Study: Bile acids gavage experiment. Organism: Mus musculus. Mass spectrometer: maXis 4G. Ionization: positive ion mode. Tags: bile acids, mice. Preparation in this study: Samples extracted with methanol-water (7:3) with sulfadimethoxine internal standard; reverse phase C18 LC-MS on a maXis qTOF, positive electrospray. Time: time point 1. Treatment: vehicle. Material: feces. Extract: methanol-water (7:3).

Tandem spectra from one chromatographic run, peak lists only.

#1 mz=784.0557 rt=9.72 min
89.0655 / 7 | 129.0944 / 6 | 133.0872 / 18 | 146.9777 / 5 | 147.1052 / 6 | 157.1247 / 19 | 172.1119 / 9 | 175.1356 / 8 | 177.1138 / 20 | 184.0753 / 100 | 191.1255 / 10 | 203.1645 / 6 | 205.1455 / 15 | 209.1285 / 6 | 213.1097 / 8 | 215.1447 / 8 | 233.1807 / 8 | 244.1693 / 10 | 273.1877 / 6 | 302.2094 / 9 | 323.1381 / 6 | 389.2499 / 8 | 417.2450 / 6 | 447.2895 / 7 | 448.2951 / 5 | 563.3718 / 6 | 723.4958 / 10 | 724.5062 / 5

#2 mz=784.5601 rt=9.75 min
89.0632 / 4 | 99.0851 / 6 | 101.0982 / 4 | 133.0888 / 11 | 145.1258 / 7 | 147.1032 / 5 | 157.1259 / 4 | 173.1159 / 4 | 184.0745 / 100 | 185.0761 / 7 | 187.1161 / 4 | 191.1292 / 6 | 192.1329 / 5 | 193.1351 / 4 | 205.1442 / 7 | 215.1662 / 4 | 224.1349 / 5 | 233.1757 / 8 | 235.1614 / 4 | 251.1815 / 5 | 270.9816 / 4 | 325.2190 / 4 | 331.2189 / 6 | 415.2706 / 5 | 448.2903 / 4 | 505.3358 / 8 | 599.4951 / 4 | 782.5582 / 26

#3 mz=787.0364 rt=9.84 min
103.0842 / 6 | 115.0806 / 4 | 131.1102 / 4 | 135.0075 / 5 | 147.1040 / 8 | 157.1218 / 7 | 159.1394 / 4 | 175.1353 / 8 | 177.1141 / 8 | 184.0749 / 100 | 185.0775 / 8 | 191.1290 / 12 | 205.1470 / 8 | 227.1338 / 4 | 231.2028 / 5 | 233.1736 / 7 | 244.1631 / 5 | 249.1728 / 4 | 281.1839 / 4 | 291.2248 / 4 | 324.7178 / 4 | 329.1914 / 4 | 389.2618 / 5 | 447.2951 / 4 | 621.4161 / 4 | 783.5609 / 7 | 785.4975 / 6 | 787.0330 / 4

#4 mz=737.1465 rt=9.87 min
115.0829 / 7 | 117.0934 / 7 | 133.0892 / 10 | 147.1059 / 9 | 175.1311 / 6 | 177.1123 / 5 | 184.0738 / 100 | 185.0790 / 6 | 191.1305 / 12 | 205.1443 / 11 | 208.1382 / 7 | 217.1858 / 7 | 238.1531 / 7 | 243.8182 / 5 | 247.1876 / 6 | 270.9843 / 7 | 279.2039 / 5 | 302.2122 / 6 | 337.2100 / 6 | 415.2607 / 6 | 461.2689 / 5 | 555.5283 / 6 | 563.3491 / 6 | 572.5155 / 10 | 709.4788 / 5 | 734.5707 / 17 | 735.4756 / 5 | 735.5754 / 7

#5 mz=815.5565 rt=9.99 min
89.0653 / 9 | 117.0892 / 8 | 133.0853 / 7 | 135.0011 / 7 | 147.1032 / 20 | 159.1407 / 15 | 161.1163 / 7 | 173.1198 / 7 | 173.1561 / 8 | 175.1364 / 12 | 177.1142 / 15 | 184.0731 / 100 | 186.1251 / 27 | 191.1295 / 11 | 193.1333 / 18 | 208.1391 / 11 | 215.1443 / 16 | 235.1592 / 8 | 244.1652 / 11 | 259.1758 / 7 | 270.9762 / 8 | 273.1808 / 11 | 447.2839 / 12 | 498.3154 / 7 | 561.3617 / 7 | 812.6142 / 7 | 813.6782 / 11 | 815.5651 / 23

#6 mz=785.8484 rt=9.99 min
86.1019 / 5 | 89.0612 / 14 | 99.0846 / 7 | 103.0787 / 8 | 115.1195 / 6 | 117.0978 / 7 | 129.0917 / 7 | 133.0895 / 7 | 145.1257 / 8 | 147.1044 / 13 | 157.1287 / 10 | 158.0918 / 5 | 177.1143 / 18 | 184.0750 / 100 | 187.1157 / 5 | 191.1313 / 10 | 213.1070 / 6 | 215.1446 / 7 | 223.1258 / 6 | 232.9047 / 9 | 266.1758 / 8 | 281.1939 / 7 | 289.1784 / 7 | 595.3577 / 6 | 724.5023 / 8 | 782.5592 / 13 | 783.5074 / 7 | 783.5708 / 7

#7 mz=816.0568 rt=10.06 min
89.0660 / 28 | 115.0770 / 13 | 117.0947 / 26 | 147.1028 / 20 | 157.1086 / 14 | 175.1341 / 34 | 184.0733 / 100 | 186.1241 / 36 | 191.1296 / 26 | 199.1002 / 13 | 205.1435 / 19 | 209.1228 / 13 | 215.1437 / 20 | 219.1597 / 13 | 233.1709 / 19 | 235.1589 / 14 | 244.1685 / 25 | 270.9799 / 28 | 273.1892 / 14 | 331.2092 / 16 | 389.2598 / 13 | 447.2932 / 19 | 474.9444 / 14 | 505.3365 / 21 | 563.3776 / 17 | 679.4423 / 14 | 813.5719 / 14 | 816.0688 / 50

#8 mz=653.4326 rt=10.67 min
177.1094 / 31 | 210.1195 / 34 | 226.9493 / 100 | 244.9776 / 68 | 251.1187 / 35 | 263.1930 / 42 | 264.2707 / 54 | 270.9818 / 68 | 279.1588 / 31 | 289.1663 / 49 | 299.1699 / 42 | 312.0430 / 35 | 313.0132 / 36 | 313.0457 / 36 | 313.2098 / 44 | 315.0057 / 56 | 315.2145 / 33 | 319.2391 / 46 | 325.1563 / 35 | 339.1835 / 35 | 343.1065 / 31 | 382.8470 / 31 | 448.9774 / 36 | 516.8863 / 31 | 525.4378 / 36 | 582.4879 / 33 | 588.7916 / 35 | 607.2921 / 33

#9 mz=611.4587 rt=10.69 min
120.9878 / 5 | 121.0628 / 4 | 125.0198 / 5 | 135.0059 / 43 | 136.0079 / 5 | 153.0552 / 4 | 158.9649 / 7 | 163.0722 / 5 | 169.0448 / 4 | 173.0138 / 7 | 200.9565 / 16 | 206.9032 / 6 | 215.1176 / 5 | 237.1128 / 6 | 270.9780 / 24 | 279.1492 / 4 | 283.2177 / 4 | 283.2630 / 5 | 295.1559 / 5 | 309.1606 / 4 | 317.1967 / 5 | 321.1620 / 4 | 324.8674 / 4 | 330.2059 / 4 | 377.1144 / 5 | 512.3964 / 4 | 594.7591 / 5 | 611.4619 / 100

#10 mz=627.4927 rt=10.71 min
176.0684 / 5 | 179.0688 / 6 | 187.0360 / 6 | 216.9197 / 11 | 218.9258 / 5 | 219.1357 / 18 | 220.1470 / 6 | 226.9524 / 22 | 233.1481 / 31 | 235.1311 / 7 | 236.1328 / 6 | 257.0951 / 7 | 259.2041 / 14 | 263.1208 / 5 | 289.1169 / 6 | 291.1951 / 6 | 295.1169 / 7 | 297.1351 / 6 | 332.2297 / 12 | 334.2420 / 17 | 351.1406 / 6 | 352.8866 / 6 | 417.3725 / 5 | 427.1834 / 6 | 483.9530 / 6 | 542.5012 / 5 | 625.4787 / 65 | 627.4934 / 100

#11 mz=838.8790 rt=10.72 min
133.0830 / 6 | 158.9631 / 10 | 172.1044 / 6 | 226.9502 / 100 | 227.9547 / 6 | 241.1036 / 6 | 247.0543 / 7 | 249.2086 / 6 | 253.1517 / 6 | 267.1218 / 6 | 271.1441 / 6 | 297.1226 / 6 | 311.1090 / 6 | 342.2086 / 6 | 348.0119 / 7 | 362.9235 / 14 | 399.2682 / 6 | 425.2165 / 6 | 430.9124 / 60 | 433.9642 / 6 | 453.1923 / 10 | 498.8996 / 11 | 536.5099 / 6 | 565.2123 / 7 | 566.8843 / 13 | 634.8699 / 13 | 753.5113 / 6 | 768.9714 / 6

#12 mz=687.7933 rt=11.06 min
89.0638 / 5 | 175.1381 / 5 | 195.1202 / 7 | 197.0817 / 5 | 197.1199 / 6 | 226.9550 / 10 | 242.9894 / 6 | 265.0989 / 6 | 270.9784 / 10 | 308.8964 / 5 | 347.1555 / 6 | 431.2483 / 5 | 447.2597 / 5 | 482.8152 / 6 | 485.2639 / 5 | 499.3925 / 6 | 507.3226 / 5 | 526.1264 / 5 | 547.3135 / 5 | 577.3464 / 5 | 617.4552 / 22 | 617.5037 / 5 | 618.4672 / 6 | 629.5739 / 5 | 640.8425 / 5 | 685.4438 / 100 | 685.5524 / 10 | 685.6804 / 5

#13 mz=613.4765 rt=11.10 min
90.9807 / 3 | 135.0085 / 15 | 146.9989 / 4 | 151.1453 / 3 | 162.9425 / 3 | 175.0375 / 4 | 195.0934 / 7 | 209.0806 / 5 | 216.9226 / 3 | 226.9529 / 4 | 237.1412 / 3 | 267.1247 / 3 | 270.9741 / 9 | 281.1151 / 5 | 292.9819 / 3 | 299.1171 / 3 | 311.1388 / 5 | 337.1609 / 4 | 339.2487 / 3 | 343.2236 / 6 | 367.1823 / 4 | 420.0344 / 3 | 426.3314 / 3 | 443.3540 / 4 | 609.7320 / 4 | 611.3481 / 4 | 611.4173 / 4 | 613.4750 / 100

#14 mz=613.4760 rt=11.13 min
95.0162 / 1 | 97.1070 / 1 | 103.0157 / 1 | 135.0035 / 5 | 137.0561 / 1 | 165.0723 / 1 | 178.0596 / 1 | 181.0789 / 1 | 191.0779 / 1 | 201.1662 / 1 | 214.9895 / 1 | 217.0832 / 1 | 217.1088 / 1 | 223.0683 / 1 | 226.9469 / 1 | 235.1277 / 1 | 251.0862 / 1 | 251.1254 / 1 | 270.9767 / 4 | 283.0459 / 1 | 283.2657 / 1 | 295.1055 / 1 | 297.1638 / 1 | 311.2936 / 1 | 392.2499 / 1 | 407.1645 / 1 | 412.2174 / 1 | 613.4707 / 100

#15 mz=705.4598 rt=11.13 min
90.9677 / 6 | 117.0935 / 9 | 123.0808 / 10 | 135.0028 / 10 | 157.1212 / 9 | 191.1278 / 6 | 195.1006 / 6 | 206.1292 / 6 | 226.9475 / 53 | 249.1151 / 6 | 249.1473 / 6 | 270.9725 / 7 | 283.1232 / 7 | 294.9345 / 6 | 295.1014 / 6 | 331.2188 / 7 | 361.1271 / 7 | 417.2285 / 6 | 430.9084 / 10 | 449.2393 / 6 | 495.3094 / 6 | 561.3672 / 6 | 637.4119 / 9 | 637.4716 / 100 | 638.4131 / 7 | 638.4729 / 52 | 639.4763 / 24 | 640.4655 / 11

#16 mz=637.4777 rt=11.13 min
133.0824 / 5 | 135.1158 / 11 | 147.0100 / 6 | 158.9652 / 36 | 191.0273 / 6 | 206.1241 / 6 | 209.0829 / 10 | 226.9510 / 100 | 235.1283 / 6 | 237.1064 / 9 | 261.1017 / 5 | 279.2222 / 5 | 283.2640 / 18 | 295.1534 / 5 | 298.0157 / 5 | 309.1600 / 11 | 311.2884 / 22 | 331.1986 / 6 | 335.1755 / 6 | 337.2754 / 9 | 359.2449 / 6 | 362.9257 / 9 | 381.1784 / 8 | 409.2052 / 5 | 634.4551 / 6 | 637.4751 / 41

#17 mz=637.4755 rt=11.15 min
90.9814 / 4 | 109.1028 / 4 | 135.0071 / 4 | 158.1239 / 5 | 158.9642 / 4 | 164.9948 / 4 | 179.1029 / 4 | 191.0655 / 4 | 226.9509 / 23 | 227.9508 / 5 | 237.1071 / 5 | 251.1190 / 12 | 257.1326 / 4 | 263.1959 / 5 | 281.1011 / 5 | 283.2545 / 13 | 297.1179 / 5 | 302.2216 / 4 | 311.2865 / 11 | 312.2924 / 9 | 337.2634 / 9 | 343.1703 / 4 | 357.2148 / 4 | 359.2563 / 4 | 454.2441 / 4 | 522.9400 / 4 | 567.3162 / 5 | 637.4706 / 100

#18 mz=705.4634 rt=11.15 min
90.9803 / 3 | 158.9687 / 4 | 226.9492 / 14 | 230.9781 / 2 | 302.2084 / 2 | 338.2724 / 7 | 362.9139 / 2 | 637.4715 / 100 | 638.4768 / 53 | 639.4744 / 18 | 671.3848 / 2 | 703.5618 / 2

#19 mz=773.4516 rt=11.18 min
101.0982 / 2 | 123.0354 / 2 | 163.0732 / 2 | 164.1202 / 2 | 173.1169 / 2 | 226.9524 / 5 | 227.0830 / 2 | 232.1360 / 2 | 301.2097 / 2 | 319.1376 / 2 | 319.1823 / 2 | 334.2449 / 2 | 351.2191 / 2 | 357.2416 / 3 | 362.9350 / 3 | 637.3338 / 2 | 637.4755 / 100 | 638.3483 / 2 | 638.3974 / 4 | 638.4774 / 41 | 639.4775 / 12 | 640.4748 / 3

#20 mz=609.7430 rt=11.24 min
87.0514 / 7 | 104.9925 / 7 | 117.0916 / 8 | 135.0061 / 21 | 164.9022 / 8 | 175.1344 / 9 | 186.1187 / 9 | 191.1113 / 8 | 193.0790 / 7 | 200.9571 / 20 | 207.0877 / 8 | 209.0796 / 9 | 226.9480 / 14 | 237.0845 / 7 | 263.2343 / 9 | 269.9942 / 8 | 270.9794 / 100 | 316.2354 / 15 | 331.2020 / 9 | 341.1544 / 9 | 369.1965 / 10 | 398.7559 / 9 | 406.9381 / 9 | 408.9533 / 7 | 409.2141 / 7 | 445.2723 / 7 | 474.9319 / 9 | 607.4709 / 11

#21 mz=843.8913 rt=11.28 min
131.0982 / 6 | 137.0567 / 6 | 157.1205 / 6 | 158.9661 / 25 | 195.1027 / 7 | 215.1487 / 6 | 226.9510 / 100 | 227.9544 / 7 | 228.9700 / 4 | 233.0467 / 6 | 249.1742 / 8 | 252.1754 / 7 | 270.9785 / 15 | 294.9300 / 7 | 306.2333 / 5 | 310.9105 / 4 | 323.1585 / 5 | 351.1857 / 4 | 412.2328 / 5 | 465.2722 / 6 | 575.1843 / 5 | 617.8653 / 6 | 659.2946 / 4 | 680.8776 / 6 | 731.4993 / 4

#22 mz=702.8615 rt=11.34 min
123.0518 / 6 | 135.0046 / 12 | 158.9696 / 8 | 165.0779 / 5 | 173.0203 / 5 | 177.1136 / 6 | 184.9770 / 9 | 226.9539 / 100 | 270.9759 / 13 | 274.1026 / 7 | 287.0169 / 6 | 294.9297 / 6 | 306.2852 / 7 | 313.1377 / 7 | 323.1480 / 7 | 362.9308 / 19 | 371.1057 / 6 | 376.9891 / 6 | 393.2591 / 5 | 413.1626 / 6 | 467.2450 / 6 | 498.8944 / 5 | 526.3505 / 6 | 564.4606 / 5 | 569.3690 / 7 | 637.4941 / 19 | 645.3777 / 7

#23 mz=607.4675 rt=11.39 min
135.0036 / 22 | 136.0072 / 6 | 138.1416 / 6 | 152.0844 / 5 | 162.9972 / 5 | 179.0686 / 5 | 200.9489 / 14 | 226.9567 / 10 | 233.0400 / 5 | 238.1118 / 6 | 265.0987 / 5 | 270.9757 / 12 | 283.2532 / 7 | 325.2135 / 8 | 349.1683 / 5 | 407.2164 / 5 | 498.8251 / 5 | 563.3702 / 7 | 605.3920 / 12 | 605.4482 / 100 | 607.4708 / 28

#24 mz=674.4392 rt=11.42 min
81.0703 / 3 | 129.0226 / 4 | 175.0375 / 4 | 203.0355 / 4 | 209.0807 / 3 | 226.9500 / 7 | 253.1588 / 5 | 256.0910 / 3 | 265.1353 / 4 | 269.9966 / 3 | 293.1656 / 4 | 330.9143 / 3 | 343.2141 / 3 | 349.1925 / 4 | 350.2046 / 3 | 387.0826 / 4 | 403.3102 / 3 | 422.2116 / 3 | 453.8150 / 3 | 458.4077 / 3 | 467.2979 / 3 | 537.1993 / 3 | 605.3521 / 4 | 605.4470 / 100 | 606.4528 / 31 | 607.4584 / 22 | 615.5403 / 3 | 672.6121 / 4

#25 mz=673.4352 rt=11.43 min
137.0614 / 3 | 142.9366 / 3 | 155.0360 / 3 | 175.0319 / 3 | 209.1168 / 3 | 211.0976 / 3 | 221.1799 / 4 | 226.9501 / 3 | 238.1164 / 3 | 255.1111 / 3 | 255.1657 / 3 | 262.9999 / 3 | 290.2288 / 3 | 294.9389 / 3 | 324.1937 / 3 | 347.2266 / 3 | 350.1828 / 3 | 367.2047 / 3 | 407.2327 / 3 | 411.1941 / 3 | 441.2228 / 3 | 535.2499 / 3 | 546.3518 / 3 | 605.4491 / 100 | 605.6005 / 3 | 606.4513 / 38 | 607.4540 / 13 | 608.5118 / 3

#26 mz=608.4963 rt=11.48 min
121.0657 / 4 | 123.0405 / 4 | 135.0072 / 19 | 147.0075 / 5 | 163.1167 / 4 | 177.0797 / 4 | 200.9587 / 13 | 203.0728 / 5 | 209.0777 / 7 | 226.9494 / 6 | 233.1719 / 4 | 269.9946 / 4 | 270.9783 / 13 | 283.2633 / 4 | 303.1725 / 4 | 303.2249 / 5 | 306.2822 / 5 | 321.1255 / 4 | 325.2183 / 8 | 328.2610 / 14 | 329.2603 / 4 | 337.1561 / 4 | 353.1499 / 5 | 473.2984 / 4 | 605.4481 / 28 | 606.3755 / 5 | 606.4559 / 21 | 608.4980 / 100

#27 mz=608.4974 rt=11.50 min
132.9947 / 3 | 133.0238 / 2 | 135.0039 / 9 | 137.0562 / 1 | 149.0932 / 2 | 163.0742 / 1 | 189.0536 / 2 | 200.9524 / 7 | 202.9870 / 3 | 226.9535 / 5 | 245.1795 / 2 | 249.1059 / 2 | 270.9814 / 6 | 277.1344 / 3 | 283.2666 / 3 | 293.1277 / 2 | 303.2268 / 4 | 306.2782 / 6 | 307.2905 / 3 | 328.2620 / 11 | 329.2637 / 2 | 338.0009 / 1 | 338.9995 / 2 | 380.2820 / 1 | 605.3901 / 2 | 605.4553 / 9 | 606.4593 / 4 | 608.5002 / 100

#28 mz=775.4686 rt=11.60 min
124.0558 / 4 | 133.0782 / 4 | 137.0243 / 5 | 158.9650 / 6 | 163.0039 / 5 | 215.1521 / 4 | 216.9606 / 4 | 226.9531 / 14 | 269.9900 / 5 | 270.9836 / 4 | 361.2585 / 4 | 386.9875 / 4 | 389.2708 / 4 | 405.0108 / 4 | 446.3022 / 4 | 551.2463 / 5 | 619.4349 / 4 | 639.4929 / 100 | 640.3633 / 5 | 640.5004 / 47 | 641.5053 / 14 | 709.5167 / 6 | 773.5168 / 4

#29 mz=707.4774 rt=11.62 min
87.0515 / 3 | 89.0644 / 4 | 90.9836 / 3 | 117.0966 / 3 | 151.0774 / 3 | 162.0509 / 3 | 177.0587 / 3 | 177.1047 / 3 | 177.1170 / 4 | 193.0707 / 3 | 235.1551 / 3 | 290.0069 / 3 | 303.1501 / 3 | 325.2106 / 5 | 331.1505 / 3 | 359.2681 / 4 | 367.1771 / 3 | 373.1511 / 3 | 405.2286 / 5 | 551.3376 / 6 | 563.3619 / 4 | 607.3999 / 3 | 608.4045 / 3 | 639.4159 / 5 | 639.4977 / 100 | 640.5002 / 39 | 641.5018 / 16 | 663.4611 / 4

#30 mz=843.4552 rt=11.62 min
89.0636 / 4 | 90.9816 / 10 | 139.0394 / 4 | 154.1334 / 3 | 158.9665 / 58 | 159.9679 / 3 | 162.0564 / 4 | 179.1084 / 3 | 184.9904 / 4 | 191.1329 / 5 | 225.9754 / 3 | 226.9522 / 100 | 227.9509 / 10 | 233.1537 / 3 | 235.1373 / 3 | 265.2030 / 4 | 269.1206 / 4 | 270.9897 / 3 | 362.9278 / 7 | 381.1862 / 5 | 437.1990 / 3 | 467.2981 / 3 | 574.3418 / 3 | 616.8056 / 4 | 640.5009 / 3 | 709.5222 / 3 | 740.2781 / 4 | 840.6364 / 3

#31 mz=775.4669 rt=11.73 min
161.0207 / 2 | 194.1179 / 3 | 303.2229 / 3 | 359.2636 / 5 | 639.4979 / 100 | 640.4975 / 42 | 641.4547 / 2 | 641.4957 / 11 | 642.4857 / 2

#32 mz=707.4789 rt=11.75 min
337.2719 / 4 | 359.2527 / 4 | 639.4969 / 100 | 640.5013 / 41 | 641.5041 / 11

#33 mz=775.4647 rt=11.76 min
123.0478 / 2 | 135.0024 / 2 | 137.1436 / 2 | 158.9620 / 4 | 158.9839 / 2 | 161.0152 / 3 | 164.1168 / 2 | 175.1380 / 4 | 177.1142 / 2 | 207.1040 / 2 | 211.0940 / 2 | 303.2332 / 4 | 338.2854 / 4 | 353.1586 / 2 | 359.2492 / 6 | 380.2712 / 3 | 385.1909 / 2 | 438.2444 / 3 | 473.4315 / 2 | 639.4044 / 2 | 639.4949 / 100 | 640.5016 / 31 | 641.5092 / 13 | 642.4993 / 2

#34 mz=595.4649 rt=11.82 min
123.0475 / 8 | 137.0601 / 8 | 164.9276 / 5 | 181.0796 / 6 | 193.0824 / 7 | 194.0842 / 5 | 196.8908 / 5 | 223.0926 / 5 | 226.9524 / 9 | 237.1087 / 5 | 251.1088 / 6 | 253.1033 / 11 | 261.0675 / 5 | 287.1779 / 5 | 293.1398 / 5 | 295.1510 / 15 | 309.1283 / 4 | 312.2954 / 5 | 323.1425 / 6 | 335.2058 / 5 | 346.1788 / 5 | 353.1902 / 8 | 365.2286 / 5 | 405.2991 / 5 | 576.4337 / 5 | 593.5236 / 5 | 595.4711 / 100

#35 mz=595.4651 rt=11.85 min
88.0837 / 4 | 121.0677 / 5 | 125.0247 / 4 | 137.0628 / 10 | 142.9494 / 6 | 158.9661 / 6 | 179.0614 / 4 | 181.0852 / 15 | 201.0282 / 4 | 205.0407 / 4 | 223.0956 / 6 | 235.1281 / 4 | 237.1098 / 5 | 251.1286 / 6 | 294.1363 / 5 | 309.1742 / 4 | 311.3005 / 4 | 319.0780 / 4 | 335.1842 / 5 | 337.2055 / 4 | 351.1721 / 4 | 367.2155 / 5 | 385.1617 / 4 | 407.1688 / 4 | 479.2769 / 4 | 575.4556 / 5 | 593.3166 / 4 | 595.4713 / 100

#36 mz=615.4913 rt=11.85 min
119.0073 / 3 | 159.0715 / 4 | 179.0688 / 5 | 181.0881 / 3 | 184.0975 / 3 | 235.1383 / 6 | 249.1510 / 3 | 253.1349 / 3 | 267.1241 / 3 | 295.1530 / 4 | 303.1384 / 3 | 313.1551 / 3 | 336.1993 / 3 | 361.2177 / 3 | 491.3492 / 3 | 546.2733 / 3 | 615.4985 / 100

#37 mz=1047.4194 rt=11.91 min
90.9772 / 7 | 127.0804 / 6 | 137.0656 / 7 | 158.9626 / 6 | 164.0744 / 6 | 209.1333 / 6 | 226.9535 / 100 | 227.9557 / 6 | 237.1090 / 8 | 255.1236 / 11 | 267.0865 / 6 | 294.9378 / 11 | 295.1183 / 6 | 326.8769 / 8 | 362.9250 / 37 | 363.9484 / 5 | 381.1612 / 14 | 381.1894 / 30 | 383.1706 / 33 | 383.2003 / 23 | 383.2435 / 7 | 384.2108 / 6 | 385.1848 / 27 | 386.2223 / 6 | 430.9142 / 12 | 459.3037 / 6 | 686.3997 / 8 | 869.3216 / 5

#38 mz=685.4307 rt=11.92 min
685.4366 / 100

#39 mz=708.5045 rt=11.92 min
135.0031 / 4 | 175.0371 / 5 | 225.1096 / 6 | 251.1267 / 6 | 288.2123 / 6 | 295.9516 / 5 | 303.2327 / 5 | 359.2490 / 4 | 383.1455 / 4 | 439.1983 / 7 | 463.2678 / 5 | 475.2907 / 4 | 495.2622 / 74 | 496.2687 / 11 | 551.2114 / 5 | 551.3284 / 79 | 552.3365 / 56 | 553.3250 / 5 | 607.2794 / 7 | 607.3923 / 100 | 608.4001 / 41 | 609.3938 / 9 | 639.4965 / 78 | 640.4973 / 41 | 641.5106 / 15 | 663.4578 / 73 | 664.4575 / 40 | 665.4522 / 11

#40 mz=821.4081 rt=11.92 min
95.0885 / 4 | 128.9564 / 4 | 131.1035 / 4 | 145.1232 / 4 | 149.1046 / 5 | 157.1360 / 5 | 160.0351 / 4 | 191.1297 / 5 | 205.0529 / 4 | 209.0863 / 7 | 232.0709 / 4 | 249.1124 / 4 | 253.0872 / 4 | 258.1396 / 4 | 262.1583 / 4 | 289.1888 / 5 | 297.1206 / 4 | 347.2986 / 4 | 477.2901 / 6 | 505.2379 / 4 | 576.9868 / 4 | 596.3893 / 4 | 615.1609 / 4 | 685.4368 / 100 | 686.4373 / 45 | 687.4473 / 17

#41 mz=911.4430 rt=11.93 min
158.9722 / 12 | 226.9532 / 100 | 229.9597 / 5 | 235.1644 / 5 | 249.1122 / 8 | 249.1832 / 7 | 251.1240 / 32 | 252.1225 / 6 | 253.1071 / 9 | 256.9722 / 5 | 295.1203 / 5 | 307.2224 / 5 | 388.8670 / 5 | 409.2066 / 5 | 410.2343 / 5 | 498.2382 / 4 | 534.8738 / 6 | 609.4716 / 4 | 639.4869 / 6 | 685.4348 / 6

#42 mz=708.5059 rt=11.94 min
90.9823 / 3 | 133.0864 / 4 | 195.1051 / 4 | 311.1453 / 5 | 367.1677 / 3 | 378.1831 / 3 | 439.1960 / 7 | 446.7663 / 3 | 495.2645 / 61 | 496.2691 / 17 | 497.2782 / 6 | 551.2308 / 5 | 551.3284 / 100 | 552.3312 / 35 | 553.3250 / 5 | 607.3057 / 3 | 607.3907 / 97 | 608.3952 / 35 | 609.4002 / 14 | 639.4451 / 5 | 639.4954 / 57 | 640.4998 / 21 | 641.4969 / 5 | 663.4576 / 62 | 664.4590 / 41 | 665.4717 / 8 | 666.4693 / 4 | 708.5062 / 6

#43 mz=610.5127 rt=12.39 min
90.9821 / 6 | 121.0633 / 10 | 123.0359 / 6 | 132.9886 / 7 | 135.0049 / 43 | 181.0828 / 17 | 182.9639 / 6 | 200.9532 / 14 | 226.9493 / 10 | 237.1131 / 24 | 253.1024 / 7 | 265.1010 / 8 | 270.9725 / 39 | 277.1886 / 7 | 283.2540 / 10 | 297.1296 / 7 | 306.2774 / 10 | 307.1554 / 10 | 308.2936 / 8 | 309.1277 / 6 | 330.2805 / 10 | 341.1581 / 8 | 351.1702 / 7 | 405.1884 / 6 | 451.2894 / 6 | 607.4836 / 8 | 608.4682 / 12 | 610.5177 / 100

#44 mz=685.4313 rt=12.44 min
87.0519 / 3 | 135.0041 / 3 | 165.0724 / 3 | 177.1112 / 4 | 193.0817 / 5 | 195.1104 / 2 | 198.0855 / 3 | 202.9911 / 3 | 212.0951 / 3 | 226.9535 / 4 | 255.1219 / 2 | 267.1150 / 3 | 295.1478 / 3 | 299.1055 / 2 | 302.8853 / 3 | 318.1715 / 2 | 319.1793 / 2 | 357.0915 / 2 | 380.1687 / 2 | 409.2697 / 2 | 417.1513 / 2 | 453.2061 / 3 | 593.3694 / 3 | 615.4829 / 4 | 616.5015 / 5 | 658.4932 / 2 | 683.6403 / 3 | 685.4356 / 100

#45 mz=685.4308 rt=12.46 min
123.0479 / 5 | 137.0595 / 3 | 148.0369 / 3 | 158.9712 / 7 | 175.0323 / 5 | 191.1059 / 3 | 197.0760 / 5 | 202.9883 / 5 | 203.0704 / 6 | 203.1028 / 3 | 221.1803 / 4 | 223.0962 / 3 | 227.0879 / 4 | 245.1145 / 3 | 251.1265 / 7 | 261.1551 / 4 | 267.1227 / 3 | 269.0950 / 3 | 287.2404 / 4 | 313.2682 / 4 | 327.1610 / 3 | 367.1617 / 3 | 373.2039 / 3 | 551.2505 / 5 | 615.4967 / 4 | 615.5413 / 4 | 683.5911 / 4 | 685.4335 / 100

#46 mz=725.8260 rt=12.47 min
101.0644 / 5 | 153.0560 / 6 | 177.1196 / 6 | 195.1047 / 7 | 249.1408 / 5 | 254.1937 / 5 | 270.9832 / 11 | 280.1711 / 5 | 311.0038 / 9 | 314.9939 / 5 | 327.1312 / 5 | 337.1939 / 6 | 351.1678 / 6 | 352.9919 / 5 | 378.2948 / 5 | 389.2408 / 5 | 408.2609 / 6 | 409.2129 / 5 | 413.1893 / 6 | 437.1858 / 5 | 465.2612 / 5 | 660.6186 / 6 | 685.3209 / 5 | 685.4359 / 100 | 686.4399 / 46 | 687.4345 / 13 | 688.4517 / 7 | 722.5366 / 7

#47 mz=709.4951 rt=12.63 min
123.0819 / 6 | 137.0580 / 4 | 184.9780 / 4 | 200.9476 / 4 | 230.0325 / 4 | 249.1177 / 5 | 253.1296 / 5 | 265.1010 / 6 | 270.9817 / 5 | 295.1465 / 4 | 327.2226 / 4 | 339.2861 / 9 | 373.1400 / 4 | 383.2005 / 6 | 387.1826 / 5 | 395.1660 / 4 | 449.2433 / 4 | 479.2477 / 4 | 495.2614 / 6 | 551.3438 / 10 | 571.4786 / 5 | 572.4739 / 5 | 607.3723 / 5 | 641.3987 / 5 | 641.5125 / 100 | 642.5153 / 38 | 643.5216 / 13

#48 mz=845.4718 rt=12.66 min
90.9850 / 11 | 103.0762 / 5 | 123.0447 / 4 | 158.9672 / 100 | 199.0950 / 4 | 226.9513 / 81 | 227.9464 / 5 | 235.0930 / 4 | 239.1179 / 4 | 250.1478 / 4 | 251.0224 / 4 | 255.0705 / 5 | 270.9765 / 7 | 295.1611 / 5 | 308.1470 / 4 | 335.1832 / 5 | 351.1700 / 5 | 366.9924 / 5 | 380.9230 / 4 | 415.2544 / 6 | 489.2943 / 5 | 641.5243 / 5 | 711.5284 / 5 | 712.5297 / 4

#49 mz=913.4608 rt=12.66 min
90.9847 / 3 | 158.9445 / 3 | 158.9660 / 11 | 186.0097 / 2 | 195.0188 / 3 | 203.0109 / 3 | 226.9529 / 100 | 227.9492 / 5 | 228.9577 / 3 | 253.1263 / 3 | 270.9858 / 8 | 275.0447 / 3 | 291.1148 / 3 | 294.9388 / 12 | 337.1679 / 4 | 339.1318 / 3 | 408.0207 / 3 | 483.9424 / 3 | 641.4666 / 2 | 641.5153 / 5 | 706.5238 / 3 | 848.6698 / 3

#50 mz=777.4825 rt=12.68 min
145.1247 / 5 | 152.0457 / 6 | 202.9887 / 6 | 226.1615 / 4 | 236.1017 / 5 | 252.1293 / 4 | 267.1074 / 6 | 324.0452 / 4 | 337.2789 / 6 | 465.3560 / 4 | 466.7908 / 4 | 505.3329 / 6 | 597.4814 / 6 | 641.5086 / 100 | 642.5140 / 37 | 643.4822 / 7 | 643.5192 / 13 | 711.5323 / 6

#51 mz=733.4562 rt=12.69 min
137.0623 / 6 | 181.0866 / 7 | 207.0954 / 6 | 270.1458 / 6 | 277.1350 / 9 | 295.1595 / 6 | 317.2513 / 6 | 325.1379 / 6 | 353.1863 / 6 | 361.1587 / 6 | 367.1342 / 6 | 459.3061 / 6 | 481.2925 / 6 | 597.4879 / 100 | 598.4822 / 21 | 599.4914 / 17 | 600.5229 / 6
